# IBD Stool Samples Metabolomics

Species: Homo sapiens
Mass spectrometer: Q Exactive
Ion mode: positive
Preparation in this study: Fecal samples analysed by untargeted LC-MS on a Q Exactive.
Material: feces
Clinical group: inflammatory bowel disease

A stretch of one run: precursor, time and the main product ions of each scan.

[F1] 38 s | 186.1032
86.0965:0.01 126.0553:0.01 138.0554:0.01 144.0660:0.01 163.9403:0.01 169.0763:0.02 170.0800:0.01 186.1031:1.00

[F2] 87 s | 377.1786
70.0654:0.06 72.0811:0.11 84.0809:0.05 121.0772:0.05 134.1736:0.04 136.0397:0.06 178.0502:0.04 179.0346:0.06 198.1135:0.10 199.1164:0.05 201.1242:0.06 214.1229:0.09 359.1982:0.06 377.1787:1.00

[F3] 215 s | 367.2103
70.0656:0.09 73.9443:0.07 84.0611:0.08 91.8885:0.14 91.8910:0.09 119.0860:0.11 130.0658:0.09 148.0766:0.07 180.1030:0.09 185.1339:0.07 196.7954:0.07 283.9623:0.08 295.0438:0.08 367.2097:1.00

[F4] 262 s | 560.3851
136.0395:0.07 142.9388:0.08 159.1168:0.12 161.1324:0.09 175.1489:0.06 199.1489:0.08 227.1427:0.08 271.1488:0.07 319.0092:0.07 466.9723:0.06 490.2967:0.08 508.3073:0.21 557.0464:0.07 560.3848:1.00

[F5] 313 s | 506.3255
91.8896:0.13 104.1072:0.07 121.1015:0.04 146.0405:0.05 158.1060:0.05 165.0910:0.05 204.1352:0.05 227.8162:0.05 317.1740:0.04 461.7422:0.05 506.3259:1.00
